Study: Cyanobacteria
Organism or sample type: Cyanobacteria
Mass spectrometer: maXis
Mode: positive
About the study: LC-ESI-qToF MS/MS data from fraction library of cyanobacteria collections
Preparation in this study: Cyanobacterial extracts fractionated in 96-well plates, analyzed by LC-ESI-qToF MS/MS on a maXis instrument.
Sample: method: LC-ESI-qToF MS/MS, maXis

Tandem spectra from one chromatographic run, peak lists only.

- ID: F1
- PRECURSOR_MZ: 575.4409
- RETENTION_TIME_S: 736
#m/z, intensità [%]
464.3055, 100
573.3768, 58
573.8494, 52
572.4315, 47
351.1800, 46
573.3297, 40
301.2263, 37
463.3065, 36
361.1174, 34
573.4438, 34
534.8124, 32
175.1450, 32
300.1047, 32
302.9696, 32
493.5609, 32
572.3017, 32
509.7361, 31
372.1757, 31
226.9490, 30
243.9406, 30
357.2740, 30
254.1440, 29
158.9590, 29
272.8454, 29
442.2953, 29
330.1535, 28
352.1839, 28
448.2458, 28
150.1264, 27
254.2804, 27
443.3004, 27
467.3767, 27
407.1994, 27
573.5319, 27
150.0192, 26
486.2795, 26

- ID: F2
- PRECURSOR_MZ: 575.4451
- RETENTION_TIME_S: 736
#m/z, intensità [%]
463.3057, 100
351.1772, 59
265.9594, 27
573.8410, 26
573.3369, 19
232.1262, 19
352.1722, 18
573.9172, 18
530.2834, 18
573.5775, 17
495.3259, 16
184.8900, 15
573.4268, 15
231.0995, 15
567.5179, 15
158.9656, 14
509.2503, 14
561.3431, 14
226.9516, 14
227.1982, 14
518.5664, 14
464.3054, 13
523.0991, 13
540.2654, 13
572.5411, 13
371.1670, 13
407.2376, 13
529.7015, 13
441.2896, 12
471.3297, 12
424.3038, 12
430.9052, 12
543.5501, 12
310.2977, 12
492.5454, 12
516.9091, 12

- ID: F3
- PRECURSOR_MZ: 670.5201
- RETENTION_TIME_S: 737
#m/z, intensità [%]
558.3746, 100
446.2497, 58
226.9503, 37
667.3949, 25
334.1206, 24
362.9233, 19
559.3837, 18
311.2951, 17
668.4109, 17
430.9202, 16
401.9397, 16
316.1090, 15
469.9241, 14
447.2509, 14
129.9860, 12
265.9606, 11
428.2372, 11
537.9067, 11
311.2567, 11
558.2073, 11
108.0833, 10
312.2921, 10
450.1813, 10
309.2889, 9
158.9678, 9
326.3347, 9
566.8989, 8
417.1811, 8
465.2316, 8
202.9798, 8
284.2670, 8
118.9665, 8
441.2866, 8
601.0241, 8
667.9430, 8
344.2216, 8

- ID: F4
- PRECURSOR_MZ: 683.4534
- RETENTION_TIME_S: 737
#m/z, intensità [%]
226.9529, 100
575.4333, 89
118.9708, 81
380.3318, 77
681.8873, 72
255.2298, 71
615.4192, 71
430.0959, 69
347.2115, 64
481.2451, 64
431.9262, 63
551.7935, 63
230.0479, 59
447.9040, 59
505.7488, 59
129.9948, 57
303.1389, 57
335.2386, 57
420.8066, 57
496.9172, 57
680.4895, 57
130.1581, 56
554.3349, 56
207.0661, 55
406.2703, 55
614.5801, 55
637.3940, 55
158.9617, 53
287.2038, 53
495.2505, 53
613.3263, 53
428.3642, 52
448.0009, 52
619.3553, 51
681.4014, 51
363.1847, 49

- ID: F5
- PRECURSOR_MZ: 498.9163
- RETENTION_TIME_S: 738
#m/z, intensità [%]
226.9518, 100
362.9261, 27
158.9637, 19
455.3094, 16
294.9406, 14
497.2233, 11
108.0833, 10
495.5650, 10
189.0506, 9
456.3217, 9
496.8244, 9
457.2693, 8
496.5450, 8
284.2838, 8
497.2617, 8
175.0131, 7
313.9578, 7
463.2719, 7
463.7861, 7
465.5106, 7
497.3298, 7
197.9791, 7
160.9636, 7
388.8239, 6
363.9170, 6
494.9715, 6
176.9879, 6
245.1134, 6
286.0279, 6
456.2779, 6
457.1343, 6
496.2625, 6
287.1397, 6
464.5150, 6
289.1396, 5
359.2020, 5

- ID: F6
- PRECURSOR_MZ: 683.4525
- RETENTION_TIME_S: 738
#m/z, intensità [%]
226.9483, 100
130.1574, 92
297.2805, 72
681.3717, 71
243.1141, 70
311.2965, 62
575.4255, 50
681.4247, 46
650.9304, 45
613.3477, 44
253.0692, 40
305.1832, 40
323.1321, 39
450.3628, 38
615.3367, 38
273.1047, 36
662.7736, 36
256.8698, 35
363.9398, 35
681.8866, 35
129.9879, 33
202.1640, 32
305.1588, 32
320.2588, 32
150.1286, 31
204.9295, 31
347.1743, 31
627.5991, 31
376.2365, 30
680.4565, 30
131.1682, 30
191.1800, 30
639.3096, 30
651.6566, 30
237.1499, 29
255.0199, 29

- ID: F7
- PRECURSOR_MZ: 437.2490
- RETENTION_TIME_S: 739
#m/z, intensità [%]
434.2881, 100
435.2903, 49
129.9870, 37
164.0257, 33
149.0238, 30
381.0737, 29
371.1596, 28
226.9555, 27
235.0494, 27
374.2554, 27
435.1504, 27
363.2305, 26
433.8519, 26
287.1568, 25
368.1436, 25
435.2613, 25
209.1965, 23

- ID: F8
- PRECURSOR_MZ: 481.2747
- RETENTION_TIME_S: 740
#m/z, intensità [%]
441.2968, 100
413.2617, 66
411.2275, 46
478.4380, 45
466.1811, 40
343.2662, 37
345.2528, 36
343.2330, 34
226.9409, 31
479.2526, 31
82.0951, 30
242.1689, 30
279.0603, 30
189.0836, 30
439.2867, 30
443.3000, 30
479.3135, 29
351.1984, 28
141.0553, 27
419.2163, 27
478.2770, 27
256.9542, 25
442.2963, 23

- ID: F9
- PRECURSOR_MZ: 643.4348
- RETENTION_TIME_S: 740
#m/z, intensità [%]
575.4269, 100
576.4314, 45
640.4136, 26
641.4185, 16
641.3538, 12
122.0944, 12
226.9504, 11
464.3092, 11
311.2943, 11
640.9668, 10
504.3047, 10
463.3058, 9
577.4380, 9
640.5997, 8
640.7854, 8
639.4077, 7
266.1122, 7
238.1196, 7
371.1605, 7
320.8648, 7
509.2641, 7
256.2388, 6
305.1382, 6
559.6521, 6
441.2284, 6
509.0935, 6
539.2718, 6
641.5787, 6
209.0843, 6
393.2082, 6
612.4363, 6
627.5897, 6
134.1458, 5
271.1581, 5
277.2182, 5
599.4692, 5

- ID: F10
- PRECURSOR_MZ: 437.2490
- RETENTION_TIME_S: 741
#m/z, intensità [%]
435.2891, 100
434.2949, 43
165.0086, 43
371.1582, 42
226.9512, 37
320.8650, 37
197.9841, 32
232.9824, 31
190.9107, 29
146.0650, 29
434.2046, 29
435.2193, 26
265.9565, 26
371.1014, 26
197.1561, 25
357.2100, 25
371.2893, 24
302.2149, 23
433.2141, 22
270.9846, 21
304.9820, 21
305.0898, 20
417.1979, 20
432.0550, 20
434.7576, 20

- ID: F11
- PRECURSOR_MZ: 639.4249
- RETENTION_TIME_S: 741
#m/z, intensità [%]
575.4265, 100
569.3163, 40
637.3501, 35
226.9532, 35
606.3988, 35
576.4266, 33
585.4800, 30
311.3008, 29
570.3190, 25
95.1037, 24
463.3069, 24
283.2624, 23
430.9159, 23
181.0498, 22
637.2964, 22
183.1058, 21
171.0344, 20
283.3253, 19
464.3159, 19
323.3545, 18
604.3961, 18
419.2817, 18
634.8701, 18
531.3799, 17
636.4324, 17
305.3123, 16
296.3312, 16
351.1576, 16
412.2863, 16
309.2788, 16
499.9035, 16
514.2798, 16
635.4468, 16
554.3169, 15
635.3415, 15

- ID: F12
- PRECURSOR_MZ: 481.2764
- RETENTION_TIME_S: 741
#m/z, intensità [%]
441.2985, 100
442.2982, 91
158.9628, 55
213.2459, 50
479.2687, 50
367.1974, 48
443.3098, 47
167.0343, 41
254.2486, 40
122.1174, 39
177.1604, 39
220.0887, 39
313.0139, 39
434.3249, 39
265.1101, 37
415.1315, 37
226.9646, 36
254.2899, 36
344.0633, 35
361.2649, 35
453.2314, 34
107.9655, 33
479.5241, 33
442.3413, 32
345.1938, 31
479.3328, 25
